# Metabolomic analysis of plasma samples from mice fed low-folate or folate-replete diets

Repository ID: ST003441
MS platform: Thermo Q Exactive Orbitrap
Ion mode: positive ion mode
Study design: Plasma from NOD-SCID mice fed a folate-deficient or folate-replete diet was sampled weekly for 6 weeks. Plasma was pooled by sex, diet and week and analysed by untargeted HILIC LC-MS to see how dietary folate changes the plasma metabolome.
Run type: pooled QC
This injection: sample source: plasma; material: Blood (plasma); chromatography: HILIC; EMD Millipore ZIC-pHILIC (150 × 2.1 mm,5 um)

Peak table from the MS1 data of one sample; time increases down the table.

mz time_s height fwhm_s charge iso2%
102.065 59 5.8e4 19 - -
194.137 60 5.8e4 47 - -
135.144 62 7.9e4 33 - -
596.878 62 5.6e4 23 - -
199.217 63 7.0e4 47 - -
155.082 63 6.6e4 23 - -
438.379 64 6.3e4 27 - -
97.101 65 5.5e4 50 - -
397.915 70 5.4e4 16 - -
211.097 71 5.6e4 64 - -
787.666 71 5.5e4 58 - -
211.144 71 5.5e4 44 - -
135.097 72 1.4e5 18 - -
163.098 72 6.9e4 16 - -
248.164 72 5.8e4 39 - -
237.911 74 5.8e4 19 - -
119.090 76 5.6e4 17 - -
135.107 77 1.5e5 36 - -
85.076 78 5.3e5 5 - -
169.122 78 5.9e4 27 - -
212.081 80 1.3e5 27 - -
79.021 81 6.3e4 62 - -
135.095 81 6.1e4 10 - -
258.153 81 6.0e4 63 - -
154.061 81 5.9e4 27 - -
154.098 82 6.7e4 8 - -
235.913 83 2.5e5 88 - -
235.169 83 5.6e4 10 - -
207.088 83 5.5e4 53 - -
135.096 85 1.6e5 25 - -
155.082 85 5.4e4 7 - -
135.107 88 1.3e5 11 - -
98.071 89 2.4e5 4 - -
909.546 89 1.9e5 5 - -
233.915 91 2.5e5 99 - -
89.840 91 2.3e5 13 - -
179.126 91 7.3e4 48 - -
84.394 92 4.2e5 5 - -
625.518 92 3.0e5 7 - -
92.843 92 2.6e5 24 - -
92.507 92 2.2e5 13 - -
860.541 92 2.2e5 8 - -
576.501 92 2.1e5 11 - -
578.437 92 2.1e5 8 - -
790.537 92 1.8e5 10 - -
212.013 92 1.5e5 14 - -
792.551 93 4.6e5 14 - -
603.535 93 4.2e5 7 - -
876.558 93 4.0e5 9 1 -
766.536 93 3.2e5 22 - -
601.519 93 3.1e5 8 - -
549.417 93 3.0e5 10 - -
878.570 93 2.8e5 12 - -
859.530 93 2.0e5 8 - -
212.175 93 1.7e5 15 - -
84.731 93 1.7e5 6 - -
701.509 93 1.3e5 5 - -
337.274 93 1.2e5 5 - -
758.510 94 4.6e5 13 - -
740.522 94 4.4e5 22 - -
778.535 94 3.3e5 10 - -
578.939 94 3.2e5 6 - -
607.458 94 3.1e5 7 - -
575.504 94 2.9e5 14 - -
90.290 94 2.9e5 6 - -
634.539 94 2.8e5 22 - -
663.453 94 2.7e5 14 - -
857.584 94 2.6e5 15 - -
674.286 94 2.5e5 7 - -
702.213 94 2.1e5 8 - -
724.526 94 2.0e5 7 - -
836.546 94 1.8e5 13 - -
92.619 94 1.7e5 9 - -
554.175 94 1.7e5 6 - -
86.839 94 1.6e5 14 - -
98.373 94 1.3e5 5 - -
201.641 94 1.2e5 5 - -
338.342 95 5.5e5 20 - -
92.508 95 4.0e5 13 - -
794.567 95 3.5e5 21 - -
748.526 95 3.3e5 15 1 -
189.641 95 3.0e5 20 - -
84.060 95 2.9e5 7 - -
754.536 95 2.5e5 15 - -
429.372 95 2.2e5 12 - -
635.543 95 1.9e5 13 - -
694.518 95 1.8e5 8 - -
87.397 95 1.8e5 8 - -
189.892 95 1.8e5 6 - -
778.573 95 1.3e5 7 - -
430.380 96 5.2e5 9 - -
818.604 96 5.1e5 17 1 -
92.844 96 5.1e5 15 - -
89.953 96 4.6e5 17 - -
860.613 96 4.5e5 15 - -
89.728 96 4.2e5 16 - -
87.061 96 4.2e5 17 - -
536.166 96 4.1e5 10 - -
858.595 96 3.9e5 16 - -
820.619 96 3.2e5 25 - -
769.555 96 3.1e5 21 - -
767.576 96 2.9e5 23 - -
87.285 96 2.4e5 16 - -
685.202 96 2.0e5 10 - -
90.401 96 1.9e5 8 - -
776.557 96 1.7e5 7 - -
424.363 96 1.7e5 14 - -
772.617 96 1.5e5 7 - -
371.101 98 4.9e5 10 - -
355.070 98 3.8e5 7 - -
736.575 98 3.7e5 21 - -
790.573 98 3.4e5 20 1 -
86.727 98 3.0e5 15 - -
742.538 98 2.9e5 20 - -
758.012 98 2.7e5 10 - -
87.173 98 2.6e5 13 - -
684.201 98 2.6e5 14 - -
818.568 98 2.0e5 14 - -
779.540 98 1.9e5 8 - -
90.288 98 1.7e5 17 - -
744.589 99 5.5e5 20 - -
315.174 99 4.4e5 15 - -
312.326 99 4.1e5 13 - -
856.578 99 4.0e5 16 - -
224.063 99 2.5e5 15 - -
84.060 99 2.5e5 15 - -
610.540 99 2.4e5 14 - -
86.726 99 1.7e5 14 - -
750.541 99 1.4e5 10 - -
766.572 100 5.9e5 21 - -
801.618 100 5.7e5 21 1 -
746.567 100 5.6e5 23 1 -
90.064 100 5.1e5 17 - -
90.290 100 4.4e5 15 - -
245.226 100 4.0e5 17 - -
636.555 100 3.6e5 20 - -
90.176 100 3.4e5 15 - -
861.617 100 3.3e5 10 - -
822.596 100 3.0e5 15 - -
812.673 100 2.8e5 32 - -
791.622 100 2.8e5 23 - -
298.082 100 2.8e5 8 - -
87.622 100 2.4e5 25 - -
78.174 100 1.9e5 8 - -
767.540 100 1.8e5 14 - -
468.389 100 1.6e5 12 - -
746.603 101 4.8e5 17 1 -
87.509 101 4.6e5 21 - -
730.537 101 4.4e5 17 1 -
731.605 101 3.6e5 31 - -
742.573 101 3.3e5 22 - -
284.294 101 3.3e5 12 - -
563.550 101 3.0e5 12 - -
281.051 101 2.8e5 16 - -
741.525 101 2.6e5 10 - -
92.731 101 2.6e5 27 - -
793.556 101 2.4e5 14 - -
84.731 101 2.2e5 14 - -
85.842 101 1.4e5 13 - -
824.614 102 4.8e5 20 - -
759.641 102 4.6e5 14 - -
745.557 102 4.3e5 20 - -
184.070 102 4.0e5 14 - -
399.250 102 3.7e5 23 - -
117.070 102 3.5e5 13 - -
98.984 102 3.2e5 13 - -
752.558 102 2.9e5 17 - -
133.101 102 1.6e5 8 - -
346.168 103 4.4e5 12 - -
271.227 103 4.2e5 14 - -
299.061 103 4.1e5 15 - -
392.254 103 3.4e5 12 - -
322.078 103 2.7e5 15 - -
506.360 103 2.5e5 7 - -
759.116 103 2.4e5 17 - -
447.347 103 2.4e5 10 - -
316.177 103 2.3e5 15 - -
84.619 103 2.3e5 19 - -
228.232 103 2.3e5 17 - -
466.175 103 2.3e5 7 - -
596.416 103 1.8e5 16 - -
87.734 103 1.8e5 18 - -
123.055 103 1.8e5 16 - -
299.258 104 4.6e5 13 - -
421.317 104 3.8e5 15 - -
689.557 104 3.4e5 28 - -
87.623 104 3.2e5 21 - -
251.000 104 2.6e5 13 - -
608.464 104 2.6e5 13 - -
267.172 104 2.5e5 8 - -
370.354 104 1.7e5 10 - -
199.169 104 1.6e5 12 - -
327.008 106 5.4e5 18 - -
453.369 106 4.7e5 12 1 -
378.265 106 4.2e5 12 - -
303.232 106 3.6e5 17 - -
205.086 106 3.4e5 28 - -
816.639 106 3.4e5 31 - -
249.185 106 2.7e5 23 - -
797.621 106 2.2e5 18 - -
